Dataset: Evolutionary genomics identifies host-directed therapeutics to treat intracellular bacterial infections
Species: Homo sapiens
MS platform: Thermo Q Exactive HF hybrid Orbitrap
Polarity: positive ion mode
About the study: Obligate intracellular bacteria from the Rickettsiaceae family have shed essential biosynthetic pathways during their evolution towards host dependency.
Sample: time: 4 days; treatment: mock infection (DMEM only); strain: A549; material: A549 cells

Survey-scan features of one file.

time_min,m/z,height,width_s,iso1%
11.59,964.8706,6.1e6,17,73
11.59,893.7937,3.8e6,8,63
11.59,919.8088,3.5e6,5,67
11.59,990.8855,2.3e6,10,84
11.59,1039.8665,8.1e5,11,-
11.59,903.8167,7.9e5,5,-
11.59,969.8243,7.6e5,6,81
11.60,998.9518,3.2e6,6,71
11.60,945.8218,9.8e5,8,58
11.61,943.8093,1.1e6,10,-
11.61,824.8077,1.1e6,9,57
11.62,800.7285,1.2e6,5,65
11.63,1024.9679,1.0e6,9,78
11.64,996.8931,3.7e6,9,67
11.64,963.8360,9.6e6,9,-
11.64,1016.9018,9.3e5,14,-
11.65,937.8203,8.9e6,8,-
11.65,876.8398,5.5e6,7,58
11.65,850.8237,4.9e6,9,66
11.65,1086.9424,2.5e6,7,73
11.65,301.7895,1.9e6,8,-
11.65,978.9356,1.6e6,6,-
11.65,953.7952,1.1e6,6,65
11.66,941.8732,7.8e6,9,-
11.66,988.9237,5.2e6,8,53
11.66,911.8045,3.0e6,7,-
11.66,1022.9080,2.4e6,8,64
11.66,233.2117,1.9e6,6,25
11.66,239.7233,1.7e6,7,24
11.66,880.8326,1.6e6,6,65
11.66,1001.9284,1.5e6,8,-
11.66,233.2192,1.4e6,6,26
11.66,233.4625,1.3e6,6,-
11.66,239.9740,1.2e6,6,-
11.66,233.4700,1.1e6,6,-
11.66,933.3831,7.3e5,7,-
11.67,902.8571,2.3e6,10,-
11.67,239.7154,2.1e6,7,25
11.67,979.8095,1.4e6,8,-
11.67,239.9661,1.4e6,7,-
11.67,659.5980,9.5e5,6,-
11.67,633.5821,9.3e5,4,46
11.67,938.8195,4.0e6,7,38
11.67,959.9990,1.1e6,5,-
11.67,826.7445,8.2e5,7,63
11.68,990.9406,7.4e6,6,61
11.68,1054.9748,6.9e6,10,78
11.68,976.9272,6.7e6,5,59
11.68,1069.9937,5.9e6,10,-
11.68,1045.9856,1.4e6,8,-
11.68,1071.9999,8.6e5,8,-
11.69,964.8356,7.0e6,8,31
11.69,903.8618,1.6e6,11,-
11.69,605.5510,1.0e6,15,51
11.69,246.2192,9.7e5,9,28
11.69,980.8131,8.6e5,9,-
11.70,912.8040,1.5e6,6,-
11.71,1005.8235,8.0e5,9,77
11.73,1068.9900,7.7e6,10,-
11.73,989.8516,5.4e6,9,69
11.73,966.8854,4.7e6,17,64
11.73,1070.9966,2.4e6,9,-
11.73,565.5676,1.0e6,11,-
11.76,1095.0057,2.6e6,12,74
11.76,1015.8677,2.1e6,10,59
11.77,1080.9899,2.3e6,12,71
11.77,928.8723,1.7e6,9,78
11.78,1060.9279,6.9e6,6,77
11.79,1121.0203,1.4e6,9,-
11.79,1041.8828,1.3e6,8,-
11.80,869.7946,7.0e6,6,64
11.80,843.7783,2.1e6,5,63
11.82,591.5719,8.3e6,5,40
11.82,847.8125,2.9e6,5,49
11.82,617.5877,1.5e6,5,39
11.82,537.5255,1.5e6,4,39
11.82,951.8377,1.1e6,7,69
11.82,991.8905,1.0e6,4,-
11.82,990.8881,9.3e5,4,-
11.82,874.8313,9.0e5,5,36
11.82,894.8822,8.1e5,5,54
11.82,934.9182,1.0e7,5,65
11.82,948.9335,9.8e6,5,76
11.82,960.9339,5.8e6,5,77
11.82,922.9168,3.6e6,5,68
11.82,908.9021,3.4e6,5,65
11.82,920.9034,1.4e6,4,57
11.82,977.8528,1.4e6,6,66
11.83,998.9113,8.7e6,8,79
11.83,565.5552,7.1e6,5,41
11.83,895.8101,4.6e6,7,65
11.83,563.5407,2.7e6,5,50
11.83,1000.9652,2.1e6,6,79
11.83,986.9509,1.9e6,3,83
11.83,821.7960,1.1e6,5,64
11.83,906.8850,8.4e5,5,54
11.83,535.5092,7.8e5,4,34
11.84,1062.9416,7.0e6,16,76
11.84,974.9498,5.8e6,6,72
11.84,920.8602,3.6e6,7,72
